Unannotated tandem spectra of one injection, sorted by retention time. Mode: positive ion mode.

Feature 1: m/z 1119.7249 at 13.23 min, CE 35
Product m/z  norm. int.
796.029  0.36
867.976  1.00

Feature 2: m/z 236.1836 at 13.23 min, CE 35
Product m/z  norm. int.
86.117  1.00
166.096  0.02

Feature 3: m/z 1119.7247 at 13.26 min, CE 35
Product m/z  norm. int.
768.489  0.72
831.494  0.32
1091.663  1.00

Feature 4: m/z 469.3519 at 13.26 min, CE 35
Product m/z  norm. int.
211.998  0.13
261.972  0.20
273.789  0.22
274.901  0.09
276.141  0.42
289.127  0.18
307.189  0.93
308.184  0.94
314.154  0.24
315.066  0.34
331.694  0.16
354.170  0.31
367.346  0.19
371.217  0.09
392.167  0.19
394.103  0.95
411.955  0.79
413.652  0.65
423.001  0.09
424.826  0.33
426.679  0.42
427.782  0.54
433.972  0.18
449.486  0.23
450.959  1.00
452.272  0.79
453.244  0.23
460.781  0.50

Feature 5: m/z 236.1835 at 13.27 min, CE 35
Product m/z  norm. int.
88.973  0.04
122.022  0.02
136.171  0.04
151.056  0.04
152.196  0.04
166.050  1.00
169.970  0.03
172.216  0.07
174.174  0.14
176.820  0.04
190.208  0.04
191.153  0.05
193.039  0.02
195.152  0.06
203.890  0.03
212.992  0.05
218.192  0.23
219.101  0.13
228.289  0.01
233.079  0.02

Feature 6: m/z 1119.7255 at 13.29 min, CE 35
Product m/z  norm. int.
763.826  0.30
819.299  0.18
1056.034  0.45
1101.579  1.00

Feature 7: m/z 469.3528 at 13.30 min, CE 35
Product m/z  norm. int.
180.880  0.14
220.938  0.14
230.132  0.11
249.009  0.06
277.264  0.14
297.953  0.12
307.286  0.07
308.129  0.24
332.306  0.08
338.027  0.07
340.135  0.07
351.164  0.17
355.849  0.13
369.250  0.22
373.723  0.26
389.849  0.14
394.118  0.08
408.076  0.16
412.295  0.21
420.937  0.13
423.048  0.13
424.143  0.15
427.785  0.26
435.986  0.19
440.682  0.32
451.165  0.72
452.019  0.43
459.934  1.00

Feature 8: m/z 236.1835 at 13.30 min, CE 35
Product m/z  norm. int.
87.125  1.00
166.204  0.04

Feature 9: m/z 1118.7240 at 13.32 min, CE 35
Product m/z  norm. int.
854.637  0.59
881.237  1.00

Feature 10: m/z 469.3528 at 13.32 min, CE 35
Product m/z  norm. int.
212.914  0.06
248.829  0.18
263.207  0.13
298.854  0.55
305.346  0.46
306.892  0.09
307.998  0.10
335.258  0.12
336.208  0.61
337.418  0.12
354.125  0.17
357.344  0.20
362.790  0.12
370.905  0.08
378.462  0.31
380.891  0.41
405.008  0.13
407.150  0.09
410.982  0.14
423.181  0.22
428.054  0.06
432.692  0.21
450.940  1.00
452.090  0.33
460.289  0.61

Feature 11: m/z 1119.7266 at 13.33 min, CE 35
Product m/z  norm. int.
734.381  0.36
962.838  1.00
967.899  0.62
1100.990  0.84

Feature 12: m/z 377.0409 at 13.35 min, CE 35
Product m/z  norm. int.
308.019  0.28
309.029  1.00

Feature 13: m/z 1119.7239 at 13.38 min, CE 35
Product m/z  norm. int.
649.711  0.31
667.385  1.00

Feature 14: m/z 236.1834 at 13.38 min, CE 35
Product m/z  norm. int.
119.085  0.10
159.170  0.12
164.058  0.04
166.175  1.00
180.185  0.36
192.064  0.06
195.064  0.07
210.169  0.07
219.056  0.13

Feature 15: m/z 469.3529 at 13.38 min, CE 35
Product m/z  norm. int.
157.061  0.15
239.261  0.19
242.196  0.13
277.304  0.14
286.106  0.09
293.059  0.24
306.817  0.13
308.267  0.37
322.240  0.39
337.146  0.33
349.148  0.11
350.235  0.23
354.136  0.46
363.356  0.17
370.162  0.18
391.260  0.15
403.998  0.24
405.325  0.23
406.874  0.20
423.664  0.32
433.037  0.23
439.340  0.13
440.878  0.48
449.525  0.42
450.926  1.00
451.696  0.24
456.438  0.29
460.079  0.24

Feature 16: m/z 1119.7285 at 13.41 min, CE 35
Product m/z  norm. int.
628.903  0.54
664.771  1.00

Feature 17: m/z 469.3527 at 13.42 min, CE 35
Product m/z  norm. int.
163.195  0.07
248.946  0.07
286.114  0.11
288.127  0.16
293.158  0.08
307.199  0.20
308.165  0.06
315.103  0.13
321.061  0.07
332.794  0.05
335.154  0.11
336.075  0.07
340.063  0.08
358.681  0.10
362.083  0.13
363.775  0.21
371.245  0.26
387.749  0.08
405.480  0.16
409.115  0.18
412.280  0.53
433.446  0.06
451.190  1.00
453.044  0.06
454.046  0.05
460.196  0.07
461.033  0.16
462.743  0.14

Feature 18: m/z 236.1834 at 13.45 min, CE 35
Product m/z  norm. int.
83.062  0.12
102.047  0.08
110.011  0.20
159.157  0.06
163.123  0.15
163.919  0.19
189.893  0.08
191.089  0.34
195.075  0.44
204.227  0.18
218.097  1.00
221.046  0.04
225.816  0.20

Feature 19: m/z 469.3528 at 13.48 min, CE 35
Product m/z  norm. int.
264.190  0.14
292.092  0.08
297.169  0.11
303.138  0.35
307.198  0.11
308.202  0.23
323.079  0.14
334.991  0.37
340.249  0.09
351.927  0.19
353.023  0.20
357.099  0.09
361.107  0.11
362.162  0.14
363.065  0.24
366.773  0.22
371.156  0.15
397.094  0.13
406.799  0.30
411.073  0.18
412.772  0.27
416.414  0.09
422.880  0.37
425.148  0.11
440.107  0.49
450.829  1.00
452.239  0.39
454.891  0.08

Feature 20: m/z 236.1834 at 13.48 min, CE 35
Product m/z  norm. int.
109.112  0.02
140.153  0.02
151.143  0.10
159.110  0.04
161.994  0.08
166.210  1.00
190.079  0.02
191.145  0.10
193.188  0.06
194.999  0.08
206.228  0.05
211.866  0.01
218.050  0.40
219.148  0.05

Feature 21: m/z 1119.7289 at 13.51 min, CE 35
Product m/z  norm. int.
1008.385  0.91
1024.831  1.00

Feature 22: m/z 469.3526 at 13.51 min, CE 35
Product m/z  norm. int.
164.154  0.10
275.183  0.11
292.974  0.08
296.228  0.05
297.259  0.10
298.331  0.21
305.830  0.09
307.192  0.33
308.157  1.00
313.142  0.09
336.095  0.07
339.213  0.09
351.374  0.17
355.378  0.10
371.427  0.07
377.165  0.18
394.421  0.09
395.957  0.07
405.144  0.19
408.454  0.08
413.303  0.17
422.786  0.10
424.251  0.09
427.905  0.10
433.287  0.05
441.101  0.14
451.216  0.56
452.106  0.07

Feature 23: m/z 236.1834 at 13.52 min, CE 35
Product m/z  norm. int.
147.133  0.10
151.019  0.19
151.996  0.11
154.169  0.09
166.139  1.00
179.153  0.09
190.239  0.06
191.124  0.10
192.028  0.10
193.994  0.05
202.974  0.07
206.136  0.12
208.055  0.14
218.221  0.13
219.144  0.07
220.965  0.02

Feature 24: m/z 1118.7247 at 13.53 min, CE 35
Product m/z  norm. int.
1091.668  1.00

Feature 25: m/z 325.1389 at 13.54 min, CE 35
Product m/z  norm. int.
212.168  0.05
268.205  1.00
269.278  0.35
279.036  0.02
281.794  0.01
306.998  0.04
307.941  0.27

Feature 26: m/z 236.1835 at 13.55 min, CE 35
Product m/z  norm. int.
90.004  0.04
124.034  0.02
147.027  0.12
150.884  0.09
166.126  1.00
178.799  0.12
180.203  0.40
192.946  0.13
195.064  0.43
203.992  0.06
206.988  0.02
217.839  0.43
218.770  0.19
221.177  0.08

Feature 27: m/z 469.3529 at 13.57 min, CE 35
Product m/z  norm. int.
179.135  0.32
215.107  0.11
251.312  0.29
259.176  0.18
304.265  0.06
307.163  0.25
308.215  1.00
319.335  0.10
330.811  0.11
337.013  0.10
340.120  0.54
351.396  0.17
361.986  0.06
363.300  0.07
373.207  0.07
376.291  0.10
382.815  0.19
394.144  0.07
395.281  0.13
396.300  0.42
404.828  0.06
412.449  0.14
425.021  0.06
438.239  0.13
445.964  0.35
451.124  0.58
452.129  0.12
460.309  0.24

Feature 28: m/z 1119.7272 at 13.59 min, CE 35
Product m/z  norm. int.
714.053  0.73
782.391  0.20
1083.534  0.89
1087.260  0.76
1091.663  1.00

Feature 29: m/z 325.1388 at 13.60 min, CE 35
Product m/z  norm. int.
146.074  0.31
212.118  0.04
213.208  0.01
268.193  1.00
269.232  0.52
279.076  0.02
282.091  0.02
307.835  0.33

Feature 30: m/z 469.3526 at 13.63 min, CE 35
Product m/z  norm. int.
227.287  0.15
239.212  0.10
307.081  0.19
308.213  0.46
318.134  0.18
330.161  0.12
333.149  0.29
335.279  0.36
340.040  1.00
349.141  0.47
352.900  0.24
365.912  0.20
367.206  0.07
371.700  0.06
377.116  0.13
391.264  0.11
410.483  0.08
418.308  0.64
419.473  0.08
423.127  0.52
424.856  0.15
440.888  0.14
444.726  0.13
450.752  0.32
451.836  0.58
453.282  0.24
454.170  0.37
460.894  0.15

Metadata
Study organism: Brassica oleracea var. capitata
Mass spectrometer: LTQ-FT (Thermo Fisher Scientific)
Run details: cultivar: Kanpachi; organism: Brassica oleracea var. capitata; tissue: leaf
Project: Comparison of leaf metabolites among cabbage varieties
